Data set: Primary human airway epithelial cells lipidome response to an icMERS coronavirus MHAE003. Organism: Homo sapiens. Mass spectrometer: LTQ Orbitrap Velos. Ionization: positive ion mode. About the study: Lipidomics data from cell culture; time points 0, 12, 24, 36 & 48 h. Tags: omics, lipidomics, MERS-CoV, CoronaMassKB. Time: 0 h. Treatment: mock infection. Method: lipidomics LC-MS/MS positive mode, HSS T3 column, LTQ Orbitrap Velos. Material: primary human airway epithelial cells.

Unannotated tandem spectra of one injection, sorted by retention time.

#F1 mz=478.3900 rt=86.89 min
pk 263.9019 15
pk 281.9118 9
pk 304.9043 19
pk 322.9149 36
pk 359.8415 9
pk 360.8388 49
pk 418.8564 27
pk 419.8529 100

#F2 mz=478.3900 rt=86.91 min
pk 334.9578 6
pk 336.3469 5
pk 352.4235 4
pk 361.1273 5
pk 366.2717 5
pk 367.3307 4
pk 372.2650 5
pk 377.2679 5
pk 393.2251 27
pk 393.8558 11
pk 406.2141 4
pk 415.4120 12
pk 417.1446 9
pk 418.4063 27
pk 419.3638 30
pk 420.3593 39
pk 432.7949 6
pk 434.4371 11
pk 435.4317 6
pk 437.3785 7
pk 440.6653 7
pk 442.3958 12
pk 443.3210 6
pk 459.6596 32
pk 460.5452 100
pk 461.4660 59
pk 462.4529 6
pk 469.8883 8

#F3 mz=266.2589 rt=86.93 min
pk 108.1416 9
pk 128.1731 16
pk 135.0903 14
pk 136.1448 8
pk 138.1348 15
pk 151.1128 100
pk 153.1156 49
pk 168.0041 58
pk 170.1776 14
pk 188.9684 19
pk 196.0255 9
pk 206.1645 65
pk 207.2187 22
pk 210.0503 32
pk 222.2747 43
pk 224.2779 40
pk 231.1750 10
pk 238.2383 12
pk 239.1222 11
pk 240.1987 7
pk 245.8993 12
pk 249.3048 81
pk 258.2795 8

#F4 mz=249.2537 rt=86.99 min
pk 132.1600 100
pk 231.2922 5

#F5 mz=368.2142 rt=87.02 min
pk 123.1537 12
pk 167.0653 14
pk 219.2113 13
pk 237.1930 9
pk 248.0817 9
pk 255.2960 13
pk 283.2945 10
pk 292.8725 9
pk 294.2975 9
pk 296.3378 23
pk 310.1901 60
pk 311.3147 26
pk 312.2270 8
pk 319.3402 7
pk 325.3311 18
pk 326.3345 15
pk 335.6895 9
pk 351.4270 100
pk 352.4345 21

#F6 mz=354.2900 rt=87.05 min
pk 103.1126 100
pk 118.1608 39
pk 175.1017 74
pk 294.2889 7
pk 336.3026 21
pk 337.3023 48

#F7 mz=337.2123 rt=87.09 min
pk 123.1516 21
pk 125.1090 9
pk 131.1746 10
pk 151.0910 12
pk 165.2036 15
pk 175.2164 23
pk 179.1556 37
pk 183.1872 8
pk 193.2086 18
pk 194.8364 9
pk 211.0034 14
pk 220.2142 15
pk 223.2373 16
pk 235.2828 10
pk 236.0906 14
pk 236.7314 16
pk 239.0276 8
pk 259.3207 12
pk 261.1968 18
pk 279.3018 35
pk 280.2802 56
pk 295.3287 42
pk 299.3683 9
pk 302.1516 37
pk 305.9109 10
pk 307.7913 13
pk 320.3859 100
pk 328.8878 12

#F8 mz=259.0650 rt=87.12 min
pk 109.1501 6
pk 122.0026 7
pk 133.9459 11
pk 137.0193 5
pk 152.0976 10
pk 162.2099 100
pk 162.8169 17
pk 186.1953 15
pk 195.2198 6
pk 200.1254 86
pk 218.0134 14
pk 230.2140 8
pk 232.0856 9
pk 239.1391 12
pk 243.2051 16

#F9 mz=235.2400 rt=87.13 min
pk 132.9984 7
pk 135.1396 8
pk 137.1161 8
pk 153.0674 53
pk 153.8630 5
pk 176.1827 15
pk 179.1830 23
pk 193.0101 100
pk 193.9883 11

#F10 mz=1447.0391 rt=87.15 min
pk 575.6652 22
pk 576.7617 14
pk 597.7095 7
pk 718.7116 7
pk 774.8809 7
pk 826.6448 10
pk 843.8578 11
pk 844.6737 19
pk 845.7119 7
pk 853.7800 61
pk 854.7919 44
pk 871.7616 100
pk 872.6680 45
pk 873.5345 28
pk 882.8828 11
pk 899.7579 20
pk 900.6455 8
pk 1057.4376 11
pk 1165.3281 9
pk 1335.0847 10
pk 1360.9305 10
pk 1368.7560 14
pk 1386.1715 7
pk 1392.1293 10
pk 1396.6743 9
pk 1404.0837 9
pk 1410.8358 12
pk 1429.5753 37

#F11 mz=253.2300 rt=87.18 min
pk 138.1119 37
pk 139.1652 25
pk 140.1874 12
pk 153.1895 18
pk 156.1800 4
pk 180.1975 46
pk 181.2328 100
pk 181.9896 9
pk 193.1693 6
pk 196.2251 79
pk 196.9565 9
pk 211.1685 12
pk 235.2927 90
pk 236.2914 44

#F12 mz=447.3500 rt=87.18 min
pk 109.1010 5
pk 133.1139 5
pk 133.8618 5
pk 149.0233 100
pk 157.9083 5
pk 168.9910 9
pk 173.8077 5
pk 173.8156 4
pk 182.9794 5
pk 208.9116 5
pk 221.1178 4
pk 235.1415 16
pk 240.0556 5
pk 255.1097 6
pk 323.3573 6
pk 343.0188 7
pk 360.8354 8
pk 361.0258 14
pk 414.6658 5
pk 444.8687 5
